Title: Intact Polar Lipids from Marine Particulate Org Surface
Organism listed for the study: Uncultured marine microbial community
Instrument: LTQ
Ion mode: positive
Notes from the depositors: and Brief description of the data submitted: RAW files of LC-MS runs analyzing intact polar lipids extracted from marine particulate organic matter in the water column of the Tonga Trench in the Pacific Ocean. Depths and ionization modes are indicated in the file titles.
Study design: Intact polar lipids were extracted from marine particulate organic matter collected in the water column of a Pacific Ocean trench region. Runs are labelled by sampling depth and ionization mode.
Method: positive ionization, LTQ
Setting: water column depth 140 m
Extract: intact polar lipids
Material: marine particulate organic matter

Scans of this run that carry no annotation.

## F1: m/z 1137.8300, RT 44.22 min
tall, over 50% | 1068.527 1000.635 1118.458
medium, 15 to 50% | 1114.088 1092.311 954.682 1001.779 1093.324 955.362 1100.500 1119.601 1106.593 1103.080 1084.414 932.743 1101.416 1069.791 1074.831 1109.984 886.484 965.221 870.026

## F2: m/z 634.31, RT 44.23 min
tall, over 50% | 562.935
medium, 15 to 50% | 330.766 564.645 291.149 496.851 617.182
short, up to 15% | 221.087 317.339 603.878 565.722 581.738 440.879 396.698 452.962 309.113 566.831 582.365 335.095 497.852 587.779 458.333 199.059

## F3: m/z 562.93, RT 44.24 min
tall, over 50% | 289.757 352.934 221.237 251.730
medium, 15 to 50% | 341.106 509.353 472.852 540.648 242.909 506.282 470.141 267.703 245.729 534.603 448.931 255.081 177.164
short, up to 15% | 288.763 508.153 520.327 224.982 518.955

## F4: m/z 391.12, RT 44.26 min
tall, over 50% | 148.966
medium, 15 to 50% | 279.044 166.938
short, up to 15% | 112.994 321.917 322.918

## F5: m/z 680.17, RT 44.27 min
tall, over 50% | 610.770 632.736
medium, 15 to 50% | 496.740 542.807 611.762 661.525 633.758 428.915 408.825 612.826
short, up to 15% | 497.868 623.322 543.837 655.664 474.790 662.516 663.320 636.969 272.982 658.468 594.062 660.768

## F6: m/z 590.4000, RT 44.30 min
tall, over 50% | 518.898
medium, 15 to 50% | 581.757
short, up to 15% | 352.860 374.770 291.242 408.754 454.843 396.901 537.850 559.784 308.797 317.298 221.058 272.899 573.051 243.071 522.937 520.241 496.928 177.005 564.345 335.239

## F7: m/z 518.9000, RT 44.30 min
tall, over 50% | 289.856 496.803 267.771 474.804 221.049 333.678 311.682
medium, 15 to 50% | 429.165 176.953 209.073 165.069 473.141 199.156 243.173 309.107 510.465 476.101 385.194 221.788 353.064 299.120
short, up to 15% | 295.719

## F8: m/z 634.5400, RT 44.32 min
tall, over 50% | 562.913
medium, 15 to 50% | 291.178 352.746 396.882
short, up to 15% | 603.731 330.710 581.973 617.387 221.003 625.688 308.725 317.348 564.400 418.766 616.320 199.130 608.438 566.870 572.569 243.046 318.256 265.138

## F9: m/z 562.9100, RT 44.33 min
tall, over 50% | 221.117 243.179 385.162 209.022 264.905
medium, 15 to 50% | 420.282 509.968 554.314 496.883 199.039 359.024 333.833 309.046 279.333 177.123 547.623 221.794 255.220 259.762 353.208 175.138 540.774

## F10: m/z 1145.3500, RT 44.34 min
tall, over 50% | 793.331 1127.561
medium, 15 to 50% | 546.148 938.180 396.984 335.174 1057.104 377.067 687.415 559.324 616.846 1039.531 1101.191 685.258 399.007 516.963 815.664 1072.729
short, up to 15% | 469.281 821.023 1019.245 661.105

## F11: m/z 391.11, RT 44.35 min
tall, over 50% | 148.908
medium, 15 to 50% | 279.063 166.976
short, up to 15% | 112.910 321.939 259.916 322.969

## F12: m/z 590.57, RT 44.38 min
tall, over 50% | 518.690 581.807 519.356
short, up to 15% | 408.768 330.718 291.217 273.755 317.238 559.834 573.371 454.844 221.168 397.315 537.666 308.870 522.792 335.077 353.223 272.856 177.051 474.763 520.347

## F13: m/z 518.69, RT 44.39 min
tall, over 50% | 221.079 273.796 165.074 209.059 428.939 265.000 289.751 385.121 243.081 473.235
medium, 15 to 50% | 496.854 176.959 252.153 397.209 199.227 154.922 193.238 221.868 315.094 191.123 235.267 452.773

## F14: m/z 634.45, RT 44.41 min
tall, over 50% | 562.756
medium, 15 to 50% | 563.375 374.734 291.316 603.937 564.588 396.842 308.818 581.973
short, up to 15% | 220.996 625.779 617.502 334.966 565.788 572.848 199.156 440.986 317.170 496.894 598.883 265.052 566.832

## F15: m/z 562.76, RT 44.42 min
tall, over 50% | 221.122
medium, 15 to 50% | 235.169 177.115 518.955 309.057 267.730 295.708 199.217 463.790 383.360 265.152 209.092 239.077 292.996 221.886 428.686 320.009
short, up to 15% | 332.238 391.674 236.873 421.133 359.202

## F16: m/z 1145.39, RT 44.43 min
tall, over 50% | 353.256 1127.341
medium, 15 to 50% | 334.948 575.198 397.225 441.097 705.121 439.359 925.609 913.547 1071.901 1117.263 1019.175 557.380 573.067 1057.911 513.241 661.252 617.602 645.451 1075.736
short, up to 15% | 1101.388

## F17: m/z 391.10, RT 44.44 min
tall, over 50% | 148.943
medium, 15 to 50% | 279.029 166.916
short, up to 15% | 113.006 321.936 259.914

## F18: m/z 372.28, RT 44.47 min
tall, over 50% | 310.934 356.191 328.849 357.233
medium, 15 to 50% | 312.039 251.102
short, up to 15% | 194.949 353.038 329.907 354.996 358.328 259.011 283.156 315.218 252.140 294.957 257.018 235.037 313.180 133.111 354.070 177.116

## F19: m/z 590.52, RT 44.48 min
tall, over 50% | 518.883
medium, 15 to 50% | 581.809
short, up to 15% | 291.193 352.660 408.928 396.841 221.001 559.689 454.844 537.698 308.860 335.180 177.006 522.743 538.340 331.336 353.307 386.952 474.740 418.500 497.002 572.845

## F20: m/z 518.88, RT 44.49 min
tall, over 50% | 199.065 177.022 221.142 165.020 496.840 242.956 333.801 209.078 265.091
medium, 15 to 50% | 253.101 474.704 397.175 295.709 429.062 327.238 290.196 385.092 341.127 271.177 353.127 295.003 472.984

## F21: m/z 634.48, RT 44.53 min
tall, over 50% | 562.898
medium, 15 to 50% | 291.209 352.864 603.941 617.354
short, up to 15% | 616.533 581.833 564.720 221.144 599.126 625.783 496.803 335.170 458.452 177.110 397.332 565.735 265.006 243.075 309.246 587.895 566.747

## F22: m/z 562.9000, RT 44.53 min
tall, over 50% | 221.279 251.806 540.838
medium, 15 to 50% | 309.203 289.748 473.134 441.108 268.107 396.891 165.034 353.287 383.718 420.217 341.259 208.952 199.001 235.145
short, up to 15% | 496.818 370.164 351.242 176.880 199.774

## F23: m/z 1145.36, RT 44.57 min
tall, over 50% | 749.333 1101.407 441.273
medium, 15 to 50% | 1057.568 1127.353 395.345 793.278 309.005 529.473 925.422 779.546 994.948 619.401 607.332 1125.662 644.147 934.818 379.140 587.254 661.002 405.066 510.985

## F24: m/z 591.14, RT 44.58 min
tall, over 50% | 581.849 518.922
short, up to 15% | 519.892 352.829 374.761 330.886 291.179 397.233 317.257 537.964 560.031 408.969 454.834 221.038 522.791 582.957 177.070 335.135 564.365 573.507 408.300

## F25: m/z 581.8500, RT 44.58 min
tall, over 50% | 518.802
short, up to 15% | 291.204 330.694 221.091 335.152 317.341 510.313 537.780 519.888 353.027 441.221 559.842 474.571 271.119 199.007 496.812 295.859 251.763 243.230 564.316 247.293 228.886

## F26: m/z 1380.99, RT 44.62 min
tall, over 50% | 1281.838 1343.396 1350.879 1355.816 1364.187 1315.102 1356.590 1302.460 1352.657
medium, 15 to 50% | 1361.792 1347.296 1332.851 1357.621 1319.352 1275.305 1316.591 1362.584 1322.703 1344.657 1334.729 1265.049 1313.631

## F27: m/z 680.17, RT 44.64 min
tall, over 50% | 610.743 661.143 496.845 542.810
medium, 15 to 50% | 632.766 611.825 623.200 408.776 662.128 566.996 663.469 428.974 543.832 498.894 633.725 340.918 612.903 669.653
short, up to 15% | 650.586 594.969 544.883 635.015

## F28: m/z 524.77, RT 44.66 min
tall, over 50% | 221.001 199.069 309.078 516.264 502.768 265.062 410.973 419.501 229.812
medium, 15 to 50% | 353.273 176.984 480.899 428.114 494.135 494.897 396.056 317.220 503.489 342.361 397.048 456.884 208.222

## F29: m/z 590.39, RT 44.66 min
tall, over 50% | 518.888
medium, 15 to 50% | 581.774
short, up to 15% | 352.810 330.769 396.854 291.255 251.743 559.971 537.948 317.390 408.863 454.839 221.041 572.801 308.772 335.159 522.836 564.352 520.107 418.500 177.036 440.734

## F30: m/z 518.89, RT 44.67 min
tall, over 50% | 221.058 242.934
medium, 15 to 50% | 265.025 198.973 209.046 165.155 496.870 429.098 290.298 430.827 309.131 177.003 237.296 385.028
short, up to 15% | 253.005 429.829 441.247 296.857 235.103 353.136 397.075 281.165

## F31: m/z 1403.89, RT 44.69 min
tall, over 50% | 1374.044 1367.015 1386.710 1342.945 1384.990 1385.855 1357.912 1335.102 1382.338
medium, 15 to 50% | 1357.077 1302.759 1147.750 1383.810 1379.644 1376.742 1321.157 1325.499 1330.302 1378.040 1352.499 1344.722 1160.966

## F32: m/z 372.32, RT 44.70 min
tall, over 50% | 356.244 310.942 328.881 357.257
medium, 15 to 50% | 311.961 194.962 352.996 251.086
short, up to 15% | 329.919 355.067 358.300 259.012 257.007 283.242 327.240 354.036 268.877 294.987 252.154 315.159 133.105 147.027

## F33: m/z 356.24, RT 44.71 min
tall, over 50% | 356.239
medium, 15 to 50% | 267.040 340.165
short, up to 15% | 235.132 341.259 251.213 312.211 329.364 268.055 285.039 284.151 311.126 313.280 208.225 327.141 238.057 236.089 342.201 219.998 300.286 336.919 285.850

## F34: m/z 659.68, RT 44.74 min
tall, over 50% | 524.892
medium, 15 to 50% | 629.016 377.772 341.052 476.695 522.811 642.343 606.621 408.870 385.057 221.034 295.781 516.236
short, up to 15% | 264.972 590.660 333.841 650.928 525.851 517.222 309.156 243.068 454.818

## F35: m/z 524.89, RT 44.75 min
tall, over 50% | 516.349 243.101 221.185 251.807
medium, 15 to 50% | 317.394 265.131 296.084 308.926 480.752 494.386 330.988 229.099 199.179 456.861
short, up to 15% | 283.271 484.972 472.353 229.735 341.832 503.279 502.446 328.136

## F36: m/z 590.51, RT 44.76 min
tall, over 50% | 518.932
medium, 15 to 50% | 581.793
short, up to 15% | 352.666 273.309 291.216 559.952 396.856 537.781 408.909 221.077 317.365 522.746 454.813 353.311 573.166 335.266 386.976 199.077 177.002 520.396 519.776 564.300

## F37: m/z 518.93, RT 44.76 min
tall, over 50% | 221.191 496.764 177.092 165.022 353.084
medium, 15 to 50% | 265.203 209.093 243.117 341.081 308.996 475.307 246.210 472.882 199.219 453.200 191.163 283.107 476.418 332.062 429.180
short, up to 15% | 268.280 315.137

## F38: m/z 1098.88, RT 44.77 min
tall, over 50% | 1081.427 1080.227
medium, 15 to 50% | 1055.015 1083.903 1079.222 1055.991 1085.322 1076.802 1046.589 1027.144 1049.449 1067.118 1038.000 1053.436 1022.618 961.576 1050.812 953.051 1048.494 1074.209 1074.955 1040.933

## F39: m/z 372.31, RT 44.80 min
tall, over 50% | 356.230 310.965 328.868 357.204
medium, 15 to 50% | 195.041 251.094 312.033 352.997 329.874
short, up to 15% | 355.045 259.046 358.235 283.222 354.091 294.925 257.055 327.145 252.125 315.171 313.040 129.041 133.061

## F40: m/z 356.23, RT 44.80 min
tall, over 50% | 340.289 267.011 251.130 341.253 235.172
medium, 15 to 50% | 268.032 252.173 342.133 328.299 312.210 284.238 285.158 329.241 327.180 209.140 313.269
short, up to 15% | 311.141 236.035 262.734 337.149 295.130 259.050

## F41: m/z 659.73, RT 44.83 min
tall, over 50% | 524.914
medium, 15 to 50% | 385.157 341.022 628.964 264.987 356.276 516.144
short, up to 15% | 650.821 221.084 606.768 642.390 477.004 522.826 590.745 607.436 408.886 597.856 309.127 443.775 641.599 397.172 523.878

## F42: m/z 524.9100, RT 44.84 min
tall, over 50% | 516.270
medium, 15 to 50% | 221.205 502.935 243.128 472.192 458.822 177.078 265.136 481.101 308.892 382.384 283.218
short, up to 15% | 494.262 485.013 375.408 396.755 440.944 175.007 455.804 392.697 154.888 450.077

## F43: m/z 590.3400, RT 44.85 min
tall, over 50% | 518.928
medium, 15 to 50% | 581.794
short, up to 15% | 352.695 330.780 408.887 291.230 221.082 396.673 454.949 559.778 537.749 308.766 335.180 573.152 522.869 177.097 572.321 529.215 474.840 265.119 538.402 272.923

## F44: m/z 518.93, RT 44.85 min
tall, over 50% | 289.689 496.837 221.174
medium, 15 to 50% | 474.819 199.164 209.157 295.881 273.909 245.743 253.039 165.109 265.115 333.817 353.087
short, up to 15% | 191.023 177.026 243.005 384.796 252.279 429.050 235.040 288.290

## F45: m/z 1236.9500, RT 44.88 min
tall, over 50% | 1218.385 1203.146 1200.714 1198.914 1155.614 1203.989 1196.850 1146.786 1170.671 955.482 1191.780 1217.359 1219.461
medium, 15 to 50% | 1205.769 1163.359 1208.857 1226.898 1207.548 1189.000 1162.535 1143.329 1209.916

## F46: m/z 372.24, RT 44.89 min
tall, over 50% | 356.200 328.864 310.930 357.247
medium, 15 to 50% | 195.008 251.179 353.007 311.964
short, up to 15% | 358.244 329.915 355.052 354.112 313.007 295.013 283.247 259.066 257.057 236.172 128.932 330.963 327.120 235.075

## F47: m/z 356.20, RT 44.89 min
tall, over 50% | 341.202 266.929 340.144 235.131
medium, 15 to 50% | 268.018 236.058 327.236 342.180 313.127 312.299 208.141 251.135 285.346 311.227
short, up to 15% | 192.180 328.279 207.189 297.253 337.042 310.204 269.179 157.076

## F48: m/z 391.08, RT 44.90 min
tall, over 50% | 148.924
medium, 15 to 50% | 279.038 167.008
short, up to 15% | 260.798 112.969 259.854 371.999

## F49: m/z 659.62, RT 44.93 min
tall, over 50% | 524.880
medium, 15 to 50% | 221.105 399.705 385.158 628.939 273.853 341.163 642.535 199.244
short, up to 15% | 606.677 641.702 590.874 516.832 264.990 525.856 273.085 522.782 356.287 333.841 309.102 243.069 408.858

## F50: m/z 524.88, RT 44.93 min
tall, over 50% | 516.185 221.098 265.219
medium, 15 to 50% | 199.149 387.902 273.707 239.182 251.718 480.776 507.158 406.218 481.583 502.579
short, up to 15% | 353.094 419.110 455.800 375.018 267.294 272.866 450.788 355.248 286.874

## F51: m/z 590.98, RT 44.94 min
tall, over 50% | 581.856 518.963
short, up to 15% | 352.862 273.267 519.893 408.920 454.795 291.101 537.976 374.673 559.969 330.825 522.844 308.976 317.288 574.028 221.101 397.339 340.933 573.249 335.155 386.845

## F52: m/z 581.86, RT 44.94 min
tall, over 50% | 518.705
medium, 15 to 50% | 330.652
short, up to 15% | 291.253 352.865 559.749 519.351 564.379 265.040 537.716 374.241 177.111 475.467 243.128 199.112 316.935 520.969 496.868 235.047 510.190 292.098 335.229 511.248

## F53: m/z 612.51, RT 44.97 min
tall, over 50% | 356.041 355.085
medium, 15 to 50% | 357.061 540.875
short, up to 15% | 267.001 268.021 280.971 221.028 603.896 358.141 476.691 282.003 291.259 372.026 269.067 370.956 222.096 352.789 593.634 273.856 408.875 594.603

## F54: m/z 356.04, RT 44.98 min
tall, over 50% | 267.001 267.996
medium, 15 to 50% | 268.942 284.965
short, up to 15% | 285.974 286.996 339.985 338.999

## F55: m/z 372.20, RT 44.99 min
tall, over 50% | 372.205
medium, 15 to 50% | 356.232 329.012 310.933 357.201
short, up to 15% | 194.948 353.031 311.932 251.090 328.360 329.922 355.077 358.288 259.070 256.955 327.081 252.133 354.019 294.945 268.993 283.243 234.872

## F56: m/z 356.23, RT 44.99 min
tall, over 50% | 267.031 341.224 340.267 251.210 235.092
medium, 15 to 50% | 236.133 342.154 252.166 328.363 337.026 311.266 284.122 313.279 284.981 312.267
short, up to 15% | 269.282 327.340 268.078 299.268 220.032 237.028 329.349

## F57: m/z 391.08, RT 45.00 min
tall, over 50% | 148.932
medium, 15 to 50% | 279.055 166.937
short, up to 15% | 113.006 372.040

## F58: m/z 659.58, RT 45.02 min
tall, over 50% | 524.758
medium, 15 to 50% | 355.678 525.546 642.447 377.705 629.029 273.338 221.144 385.110 606.799 516.246 590.544 309.020 333.687 341.270
short, up to 15% | 476.770 516.851 522.655 408.855 597.719 443.662 641.489

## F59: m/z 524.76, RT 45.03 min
tall, over 50% | 221.145 243.137
medium, 15 to 50% | 516.239 251.749 503.073 177.112 472.516 341.135 353.162 287.037 265.194 455.690
short, up to 15% | 317.219 428.215 480.985 250.864 283.101 239.287 282.149 327.232 507.507 441.187

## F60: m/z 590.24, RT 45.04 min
tall, over 50% | 518.712
medium, 15 to 50% | 581.797
short, up to 15% | 573.343 291.193 519.391 317.354 559.758 520.603 318.861 571.807 243.081 374.692 537.881 335.217 528.765 406.917 221.099 454.906 522.958 265.012 452.973 496.794

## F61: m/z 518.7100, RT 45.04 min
tall, over 50% | 243.165 208.995 496.749 165.165 332.081 199.084
medium, 15 to 50% | 221.149 265.080 474.984 235.087 397.346 299.071 253.131 177.087 448.220 428.784 327.132 473.026 376.355 300.328 309.300 175.007

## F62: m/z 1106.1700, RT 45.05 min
tall, over 50% | 1087.470
medium, 15 to 50% | 686.497 1059.385 1088.575 1065.515 1096.970 1060.464 1017.847 1053.839 1069.425 1066.843 1089.300 1095.851 1098.733 1089.935
short, up to 15% | 1055.485 968.720 840.639 967.490 900.527 1037.040 945.410

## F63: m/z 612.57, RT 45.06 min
tall, over 50% | 356.016 355.080 357.017
medium, 15 to 50% | 540.886
short, up to 15% | 603.797 266.922 267.958 221.093 281.023 358.108 282.075 269.031 371.974 352.815 291.212 370.941 595.272 317.368 581.734 559.784 283.102 330.656
